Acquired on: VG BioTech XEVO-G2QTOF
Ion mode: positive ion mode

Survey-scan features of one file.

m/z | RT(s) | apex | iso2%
199.990 | 200 | 1.4e2 | -
355.103 | 200 | 3.2e2 | -
186.955 | 200 | 2.7e2 | -
757.209 | 200 | 1.9e2 | -
171.142 | 200 | 3.6e2 | -
308.095 | 200 | 2.6e2 | -
208.072 | 200 | 2.0e2 | -
178.062 | 200 | 1.4e2 | -
196.071 | 200 | 1.4e2 | -
949.286 | 200 | 1.4e2 | -
395.080 | 201 | 3.0e2 | -
130.008 | 201 | 2.6e2 | -
154.991 | 201 | 2.1e2 | -
389.150 | 201 | 1.7e2 | -
139.039 | 201 | 1.5e2 | -
111.044 | 201 | 1.4e2 | -
171.020 | 201 | 3.8e2 | -
110.020 | 201 | 3.6e2 | -
389.158 | 201 | 3.1e2 | -
173.019 | 201 | 1.9e2 | -
429.038 | 201 | 1.7e2 | -
153.125 | 201 | 1.5e2 | -
184.983 | 201 | 1.5e2 | -
178.057 | 201 | 1.5e2 | -
169.977 | 201 | 3.4e2 | -
291.175 | 201 | 2.2e2 | -
171.989 | 201 | 1.4e2 | -
343.172 | 201 | 1.3e2 | -
171.138 | 201 | 2.9e2 | -
184.988 | 203 | 1.6e2 | -
434.274 | 204 | 2.8e2 | -
709.207 | 204 | 1.7e2 | -
164.042 | 204 | 1.4e2 | -
371.204 | 204 | 1.6e2 | -
442.132 | 204 | 1.4e2 | -
167.145 | 205 | 4.3e2 | -
173.132 | 205 | 3.0e2 | -
112.016 | 205 | 2.5e2 | -
184.984 | 205 | 1.6e2 | -
191.146 | 205 | 3.1e2 | -
169.981 | 205 | 2.4e2 | -
130.005 | 205 | 2.4e2 | -
510.268 | 205 | 1.6e2 | -
125.095 | 205 | 1.4e2 | -
128.950 | 205 | 4.5e2 | -
528.281 | 205 | 3.4e2 | -
89.507 | 205 | 1.3e2 | -
627.154 | 205 | 3.3e2 | -
202.948 | 205 | 2.6e2 | -
148.061 | 205 | 1.8e2 | -
404.156 | 206 | 3.1e2 | -
426.084 | 206 | 2.7e2 | -
182.983 | 206 | 2.9e2 | -
181.050 | 206 | 2.2e2 | -
188.956 | 206 | 2.0e2 | -
208.064 | 206 | 1.9e2 | -
143.040 | 206 | 1.7e2 | -
355.102 | 206 | 1.6e2 | -
425.191 | 206 | 1.6e2 | -
154.990 | 206 | 1.5e2 | -
147.045 | 206 | 3.5e2 | -
183.099 | 206 | 1.9e2 | -
425.094 | 207 | 4.0e2 | -
169.975 | 207 | 3.8e2 | -
240.158 | 207 | 3.3e2 | -
154.993 | 207 | 1.9e2 | -
143.036 | 207 | 1.7e2 | -
453.215 | 207 | 1.5e2 | -
141.954 | 207 | 1.4e2 | -
451.155 | 207 | 4.4e2 | -
216.120 | 207 | 3.0e2 | -
195.067 | 207 | 2.6e2 | -
128.946 | 207 | 1.7e2 | -
155.109 | 207 | 1.4e2 | -
186.957 | 208 | 2.9e2 | -
89.505 | 208 | 1.3e2 | -
209.150 | 208 | 3.3e2 | -
415.255 | 208 | 2.5e2 | -
331.188 | 208 | 1.8e2 | -
147.118 | 208 | 1.8e2 | -
225.147 | 208 | 4.4e2 | -
161.131 | 208 | 2.2e2 | -
430.242 | 208 | 1.7e2 | -
95.087 | 208 | 1.6e2 | -
184.987 | 208 | 1.5e2 | -
133.100 | 208 | 1.3e2 | -
216.123 | 209 | 4.4e2 | -
430.228 | 209 | 3.1e2 | -
161.134 | 209 | 2.8e2 | -
163.112 | 209 | 2.7e2 | -
135.114 | 209 | 2.6e2 | -
202.948 | 209 | 2.4e2 | -
517.130 | 209 | 1.9e2 | -
369.188 | 209 | 1.8e2 | -
165.127 | 209 | 1.8e2 | -
149.096 | 209 | 3.6e2 | -
110.021 | 209 | 3.2e2 | -
154.987 | 209 | 2.4e2 | -
374.229 | 209 | 1.7e2 | -
283.062 | 209 | 1.3e2 | -
141.959 | 209 | 2.7e2 | -
432.255 | 209 | 2.7e2 | -
199.990 | 209 | 1.6e2 | -
143.037 | 210 | 2.0e2 | -
387.196 | 210 | 3.9e2 | -
137.099 | 210 | 2.7e2 | -
137.095 | 210 | 2.5e2 | -
151.112 | 210 | 1.5e2 | -
215.073 | 211 | 3.0e2 | -
107.085 | 211 | 1.6e2 | -
147.045 | 211 | 2.6e2 | -
197.115 | 213 | 4.0e2 | -
169.977 | 213 | 2.8e2 | -
202.951 | 213 | 2.3e2 | -
373.128 | 213 | 1.5e2 | -
179.072 | 213 | 1.3e2 | -
183.099 | 214 | 1.8e2 | -
207.143 | 214 | 1.8e2 | -
197.121 | 215 | 1.6e2 | -
421.150 | 215 | 2.2e2 | -
167.105 | 215 | 1.6e2 | -
159.961 | 215 | 1.6e2 | -
165.091 | 215 | 1.6e2 | -
485.107 | 216 | 2.6e2 | -
154.991 | 216 | 1.6e2 | -
319.119 | 216 | 1.5e2 | -
189.127 | 216 | 3.5e2 | -
143.037 | 216 | 2.3e2 | -
113.961 | 216 | 1.5e2 | -
480.177 | 216 | 1.3e2 | -
225.110 | 216 | 1.3e2 | -
171.990 | 217 | 2.5e2 | -
154.988 | 217 | 1.3e2 | -
373.131 | 217 | 1.3e2 | -
225.150 | 217 | 1.3e2 | -
531.195 | 217 | 3.0e2 | -
130.007 | 218 | 2.5e2 | -
171.148 | 218 | 1.8e2 | -
127.075 | 218 | 1.7e2 | -
517.130 | 218 | 4.2e2 | -
177.113 | 218 | 2.5e2 | -
384.217 | 218 | 4.2e2 | -
325.072 | 218 | 4.0e2 | -
379.111 | 218 | 1.3e2 | -
117.089 | 219 | 2.1e2 | -
361.151 | 219 | 1.5e2 | -
177.109 | 219 | 2.5e2 | -
130.049 | 219 | 1.5e2 | -
165.089 | 219 | 1.4e2 | -
169.976 | 219 | 4.2e2 | -
356.191 | 219 | 2.8e2 | -
183.099 | 219 | 1.4e2 | -
501.188 | 219 | 1.3e2 | -
117.091 | 219 | 2.6e2 | -
295.061 | 219 | 1.3e2 | -
330.186 | 220 | 2.5e2 | -
293.097 | 220 | 1.3e2 | -
261.012 | 220 | 1.9e2 | -
199.988 | 220 | 1.9e2 | -
163.035 | 220 | 3.3e2 | -
341.069 | 220 | 1.9e2 | -
89.505 | 220 | 1.8e2 | -
517.153 | 220 | 1.4e2 | -
205.048 | 220 | 2.7e2 | -
297.074 | 220 | 1.4e2 | -
373.061 | 220 | 2.1e2 | -
153.125 | 220 | 1.9e2 | -
167.107 | 220 | 1.8e2 | -
325.067 | 220 | 1.6e2 | -
216.120 | 221 | 2.6e2 | -
183.104 | 221 | 2.0e2 | -
144.083 | 221 | 1.9e2 | -
167.103 | 221 | 1.5e2 | -
387.205 | 221 | 1.3e2 | -
187.040 | 221 | 1.8e2 | -
181.119 | 221 | 1.4e2 | -
113.964 | 221 | 1.6e2 | -
102.012 | 221 | 2.0e2 | -
207.137 | 222 | 2.1e2 | -
308.090 | 222 | 1.7e2 | -
102.032 | 222 | 1.7e2 | -
373.052 | 222 | 1.3e2 | -
147.930 | 222 | 1.4e2 | -
219.147 | 222 | 1.4e2 | -
172.096 | 222 | 2.0e2 | -
434.201 | 223 | 3.2e2 | -
157.999 | 224 | 4.3e2 | -
434.209 | 224 | 3.4e2 | -
112.017 | 224 | 2.3e2 | -
434.192 | 224 | 2.2e2 | -
216.125 | 224 | 3.1e2 | -
225.147 | 224 | 2.2e2 | -
341.066 | 224 | 1.6e2 | -
186.955 | 224 | 4.3e2 | -
90.506 | 224 | 1.4e2 | -
154.987 | 224 | 2.0e2 | -
427.169 | 224 | 1.7e2 | -
279.171 | 224 | 1.3e2 | -
191.143 | 225 | 3.3e2 | -
167.105 | 225 | 2.5e2 | -
184.984 | 225 | 2.0e2 | -
520.338 | 225 | 1.6e2 | -
147.930 | 225 | 2.0e2 | -
202.950 | 225 | 3.3e2 | -
163.040 | 225 | 2.5e2 | -
549.175 | 225 | 2.4e2 | -
295.092 | 225 | 1.7e2 | -
144.086 | 225 | 1.3e2 | -
154.991 | 226 | 2.1e2 | -
365.134 | 226 | 3.4e2 | -
188.956 | 226 | 2.2e2 | -
189.125 | 226 | 2.1e2 | -
549.165 | 226 | 2.4e2 | -
425.154 | 226 | 1.6e2 | -
207.140 | 226 | 4.3e2 | -
448.098 | 227 | 3.9e2 | -
186.960 | 227 | 3.2e2 | -
235.173 | 227 | 2.7e2 | -
189.129 | 227 | 1.9e2 | -
113.961 | 227 | 1.7e2 | -
145.049 | 227 | 1.6e2 | -
263.148 | 227 | 1.3e2 | -
186.956 | 227 | 3.3e2 | -
440.255 | 227 | 2.3e2 | -
413.227 | 227 | 1.8e2 | -
167.102 | 227 | 1.4e2 | -
224.165 | 227 | 4.4e2 | -
440.244 | 227 | 3.1e2 | -
235.182 | 227 | 2.4e2 | -
141.091 | 227 | 2.1e2 | -
182.986 | 227 | 2.0e2 | -
159.965 | 227 | 1.3e2 | -
123.082 | 227 | 1.6e2 | -
185.119 | 227 | 1.5e2 | -
137.096 | 228 | 4.3e2 | -
295.083 | 228 | 1.9e2 | -
567.171 | 228 | 1.8e2 | -
148.063 | 228 | 1.6e2 | -
253.144 | 228 | 2.4e2 | -
413.215 | 228 | 1.8e2 | -
130.009 | 228 | 4.4e2 | -
448.105 | 228 | 3.7e2 | -
164.069 | 228 | 2.7e2 | -
130.004 | 229 | 1.6e2 | -
933.292 | 229 | 1.8e2 | -
373.119 | 229 | 1.4e2 | -
184.981 | 229 | 1.3e2 | -
359.171 | 229 | 3.4e2 | -
112.018 | 229 | 3.3e2 | -
153.128 | 229 | 2.2e2 | -
135.119 | 229 | 1.6e2 | -
486.231 | 229 | 1.4e2 | -
933.245 | 230 | 3.0e2 | -
102.013 | 230 | 1.8e2 | -
188.959 | 230 | 1.6e2 | -
933.270 | 230 | 2.8e2 | -
141.959 | 230 | 1.9e2 | -
167.107 | 230 | 1.7e2 | -
377.132 | 230 | 2.2e2 | -
567.191 | 231 | 3.6e2 | -
202.953 | 231 | 2.5e2 | -
183.100 | 231 | 2.2e2 | -
149.929 | 231 | 1.6e2 | -
128.951 | 231 | 4.5e2 | -
154.989 | 231 | 2.4e2 | -
405.128 | 231 | 1.8e2 | -
510.238 | 231 | 1.6e2 | -
308.087 | 231 | 2.0e2 | -
235.184 | 231 | 1.9e2 | -
567.167 | 231 | 1.9e2 | -
182.987 | 231 | 2.2e2 | -
135.116 | 231 | 1.6e2 | -
130.007 | 232 | 2.7e2 | -
129.089 | 232 | 2.0e2 | -
163.044 | 232 | 1.4e2 | -
90.506 | 232 | 1.4e2 | -
179.107 | 232 | 1.6e2 | -
223.134 | 232 | 1.5e2 | -
199.989 | 232 | 1.8e2 | -
371.152 | 232 | 1.4e2 | -
648.197 | 232 | 1.4e2 | -
130.968 | 232 | 3.4e2 | -
612.176 | 232 | 2.8e2 | -
251.129 | 232 | 2.0e2 | -
387.200 | 232 | 1.7e2 | -
251.127 | 232 | 2.8e2 | -
425.162 | 232 | 1.6e2 | -
167.108 | 233 | 2.3e2 | -
188.955 | 233 | 1.6e2 | -
143.038 | 233 | 1.4e2 | -
233.117 | 233 | 4.0e2 | -
163.111 | 233 | 1.9e2 | -
148.060 | 233 | 1.5e2 | -
325.051 | 233 | 2.7e2 | -
181.123 | 233 | 1.9e2 | -
205.123 | 233 | 1.3e2 | -
1274.242 | 236 | 2.4e2 | -
333.044 | 236 | 1.6e2 | -
129.056 | 236 | 1.3e2 | -
649.114 | 237 | 4.1e2 | -
389.206 | 237 | 1.5e2 | -
301.040 | 237 | 4.0e2 | -
128.953 | 237 | 2.0e2 | -
141.091 | 237 | 1.6e2 | -
664.074 | 237 | 1.4e2 | -
163.134 | 238 | 2.8e2 | -
130.050 | 238 | 1.4e2 | -
186.956 | 239 | 2.6e2 | -
143.038 | 239 | 1.9e2 | -
209.155 | 239 | 1.7e2 | -
148.063 | 239 | 1.6e2 | -
163.039 | 239 | 2.2e2 | -
486.230 | 239 | 2.1e2 | -
711.278 | 239 | 1.8e2 | -
398.181 | 239 | 1.4e2 | -
503.188 | 239 | 1.4e2 | -
112.017 | 240 | 1.8e2 | -
711.295 | 240 | 1.8e2 | -
252.093 | 240 | 2.7e2 | -
209.150 | 240 | 1.3e2 | -
234.075 | 241 | 1.9e2 | -
188.956 | 241 | 1.4e2 | -
503.196 | 241 | 1.9e2 | -
147.047 | 241 | 1.5e2 | -
112.019 | 241 | 2.8e2 | -
199.988 | 241 | 1.8e2 | -
155.105 | 241 | 1.6e2 | -
810.355 | 242 | 1.6e2 | -
251.177 | 242 | 1.4e2 | -
202.951 | 242 | 2.0e2 | -
143.042 | 242 | 1.6e2 | -
163.035 | 242 | 1.4e2 | -
102.011 | 242 | 1.4e2 | -
358.223 | 242 | 4.3e2 | -
184.986 | 242 | 2.3e2 | -
225.148 | 242 | 2.1e2 | -
182.986 | 242 | 2.0e2 | -
116.071 | 242 | 1.7e2 | -
129.126 | 244 | 2.1e2 | -
171.993 | 244 | 2.1e2 | -
163.043 | 244 | 1.5e2 | -
141.090 | 244 | 1.5e2 | -
183.195 | 244 | 2.4e2 | -
648.088 | 245 | 2.0e2 | -
153.125 | 245 | 1.4e2 | -
634.123 | 245 | 1.4e2 | -
227.164 | 246 | 3.0e2 | -
466.099 | 246 | 2.5e2 | -
433.105 | 246 | 2.0e2 | -
502.023 | 246 | 1.8e2 | -
191.140 | 246 | 1.7e2 | -
133.099 | 248 | 1.5e2 | -
611.168 | 249 | 2.7e2 | -
90.506 | 249 | 1.3e2 | -
181.124 | 249 | 1.9e2 | -
119.086 | 250 | 2.0e2 | -
839.322 | 250 | 1.9e2 | -
821.286 | 250 | 1.6e2 | -
153.128 | 250 | 1.5e2 | -
199.985 | 250 | 1.4e2 | -
442.209 | 251 | 2.5e2 | -
598.191 | 252 | 2.5e2 | -
648.078 | 252 | 2.0e2 | -
171.995 | 252 | 1.6e2 | -
207.066 | 252 | 1.5e2 | -
169.981 | 253 | 1.5e2 | -
309.116 | 253 | 1.4e2 | -
625.166 | 254 | 1.6e2 | -
188.959 | 254 | 1.3e2 | -
177.050 | 254 | 1.3e2 | -
177.055 | 254 | 3.8e2 | -
186.956 | 255 | 2.6e2 | -
414.235 | 255 | 1.6e2 | -
147.932 | 255 | 1.3e2 | -
130.963 | 256 | 2.3e2 | -
199.986 | 256 | 1.8e2 | -
111.983 | 256 | 1.6e2 | -
405.128 | 256 | 3.0e2 | -
625.190 | 256 | 1.7e2 | -
181.126 | 257 | 1.6e2 | -
435.167 | 257 | 1.4e2 | -
130.010 | 257 | 2.3e2 | -
355.125 | 257 | 1.3e2 | -
197.113 | 257 | 3.6e2 | -
355.116 | 257 | 2.8e2 | -
695.284 | 257 | 2.1e2 | -
156.966 | 257 | 1.4e2 | -
197.118 | 258 | 3.7e2 | -
583.224 | 258 | 2.8e2 | -
163.038 | 258 | 2.0e2 | -
109.101 | 258 | 1.8e2 | -
139.076 | 258 | 1.6e2 | -
182.986 | 258 | 2.5e2 | -
102.012 | 258 | 1.8e2 | -
169.977 | 258 | 3.9e2 | -
202.954 | 258 | 2.2e2 | -
398.179 | 258 | 2.0e2 | -
171.996 | 258 | 1.8e2 | -
610.302 | 259 | 1.7e2 | -
181.122 | 259 | 1.3e2 | -
